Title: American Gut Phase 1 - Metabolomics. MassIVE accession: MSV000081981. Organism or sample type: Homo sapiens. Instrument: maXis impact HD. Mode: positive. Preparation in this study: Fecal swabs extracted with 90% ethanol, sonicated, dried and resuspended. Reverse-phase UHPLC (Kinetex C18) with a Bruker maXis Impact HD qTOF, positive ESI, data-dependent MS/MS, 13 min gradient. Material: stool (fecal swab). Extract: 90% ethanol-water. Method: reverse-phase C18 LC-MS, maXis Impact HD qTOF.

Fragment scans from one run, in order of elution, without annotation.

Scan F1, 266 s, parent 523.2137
m/z (Th),I
146.093,13
177.113,17
205.118,12
343.143,12
385.192,22
463.203,15
464.201,16
520.314,19
521.351,12
523.216,100

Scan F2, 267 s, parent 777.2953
m/z (Th),I
265.163,5
331.193,5
386.079,6
526.289,6
601.302,6
604.808,5
699.145,5
774.625,5
775.339,6
777.295,100

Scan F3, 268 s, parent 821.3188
m/z (Th),I
133.090,5
193.046,4
263.116,4
385.091,11
629.266,4
817.364,7
817.422,6
818.336,6
819.345,5
821.321,100

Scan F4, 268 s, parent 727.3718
m/z (Th),I
343.169,16
345.164,17
417.184,33
459.191,18
461.195,15
477.207,32
584.286,15
602.285,100
603.281,57
727.377,55

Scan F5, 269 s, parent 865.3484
m/z (Th),I
135.094,4
193.053,11
224.132,4
237.082,5
385.090,7
386.095,8
564.828,4
861.401,5
862.457,8
865.346,100

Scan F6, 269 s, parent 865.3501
m/z (Th),I
149.028,4
193.048,13
385.096,13
385.155,4
386.096,8
422.142,4
469.262,4
509.198,4
862.388,8
865.349,100

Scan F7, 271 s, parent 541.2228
m/z (Th),I
89.059,14
101.054,12
159.116,18
219.134,19
220.781,12
241.124,21
361.161,15
421.181,13
539.211,28
541.223,100

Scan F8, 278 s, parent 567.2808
m/z (Th),I
146.060,36
177.112,22
184.136,30
203.084,18
204.084,13
236.109,18
303.203,13
384.148,18
564.381,100
567.280,35

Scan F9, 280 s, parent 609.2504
m/z (Th),I
115.957,10
159.101,11
169.104,12
185.125,10
189.130,12
291.194,10
547.347,11
549.238,12
606.370,19
609.253,100

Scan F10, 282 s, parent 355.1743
m/z (Th),I
85.098,7
107.085,6
135.105,9
177.129,7
202.130,6
226.177,7
295.150,7
315.161,6
353.106,7
355.175,100

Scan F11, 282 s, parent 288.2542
m/z (Th),I
149.131,4
153.129,8
169.155,5
193.197,4
212.861,4
233.123,4
236.104,4
242.248,11
243.254,9
288.256,100

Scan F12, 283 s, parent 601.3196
m/z (Th),I
89.056,6
103.074,3
117.070,3
196.061,3
228.135,3
479.239,3
565.338,3
599.262,15
599.318,3
601.320,100

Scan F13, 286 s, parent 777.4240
m/z (Th),I
163.154,8
240.157,6
431.252,7
433.276,9
582.187,7
589.323,7
728.397,8
773.426,8
774.437,9
777.430,100

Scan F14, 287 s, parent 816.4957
m/z (Th),I
133.098,13
177.116,10
211.131,12
215.130,100
259.156,18
303.176,12
391.234,13
585.903,10
610.389,11
816.487,72

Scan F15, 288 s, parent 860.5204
m/z (Th),I
177.111,13
197.126,11
215.128,100
241.056,13
259.159,21
303.180,13
376.411,12
446.653,15
828.473,12
860.529,97

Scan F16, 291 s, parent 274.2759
m/z (Th),I
102.093,5
201.128,7
211.121,10
224.118,7
231.243,6
235.075,5
236.896,6
239.211,7
254.146,6
274.274,100

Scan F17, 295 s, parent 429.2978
m/z (Th),I
133.064,100
179.085,27
234.144,29
273.227,26
279.219,31
286.195,89
297.137,54
411.286,53
412.292,41
413.271,30

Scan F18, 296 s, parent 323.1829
m/z (Th),I
81.070,7
121.100,6
123.118,28
181.151,7
241.183,7
261.153,7
263.158,11
265.140,16
321.168,8
323.184,100

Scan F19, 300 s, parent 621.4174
m/z (Th),I
245.939,15
247.933,14
289.947,13
331.954,14
393.972,14
475.990,23
477.990,19
540.006,42
558.017,19
621.418,100

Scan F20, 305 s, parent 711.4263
m/z (Th),I
133.085,3
135.124,3
199.135,6
215.130,4
411.252,35
412.257,4
413.266,100
414.270,38
415.280,3
613.426,3

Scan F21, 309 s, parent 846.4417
m/z (Th),I
119.086,47
120.087,11
135.081,26
147.063,7
281.140,14
415.212,100
416.214,29
432.238,30
433.243,8
437.195,23

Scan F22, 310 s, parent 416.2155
m/z (Th),I
119.086,100
120.089,9
135.081,14
416.215,3

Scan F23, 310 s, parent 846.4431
m/z (Th),I
119.085,45
120.088,9
135.079,29
281.139,12
415.211,100
416.221,17
432.238,26
433.241,13
437.200,22
844.382,6

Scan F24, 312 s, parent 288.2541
m/z (Th),I
88.075,28
90.026,4
99.027,4
106.085,100
107.089,4
227.202,29
228.203,3
242.259,4
270.243,5
288.255,74

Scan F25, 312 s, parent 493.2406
m/z (Th),I
285.917,13
313.182,20
374.208,25
403.121,15
421.129,16
433.216,17
435.237,23
444.148,15
447.149,13
493.236,100

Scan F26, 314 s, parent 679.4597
m/z (Th),I
147.079,2
165.057,2
199.148,2
289.863,2
335.170,3
357.146,3
433.221,2
498.113,2
559.278,2
679.462,100

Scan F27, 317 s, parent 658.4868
m/z (Th),I
97.066,13
115.075,11
117.090,100
131.086,12
175.135,38
233.177,20
291.217,17
419.257,12
655.343,21
656.344,25

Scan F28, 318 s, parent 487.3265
m/z (Th),I
147.117,51
248.173,36
293.206,36
353.235,38
367.212,61
413.251,77
421.135,59
426.142,55
427.260,44
444.148,100

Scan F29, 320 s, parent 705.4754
m/z (Th),I
135.118,5
189.164,3
195.140,3
201.163,3
229.199,4
247.170,6
339.267,8
357.280,100
358.284,28
375.289,11

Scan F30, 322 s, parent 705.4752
m/z (Th),I
195.139,5
215.184,5
247.168,4
339.270,5
340.273,4
355.264,12
357.279,100
358.281,27
373.277,7
375.289,8
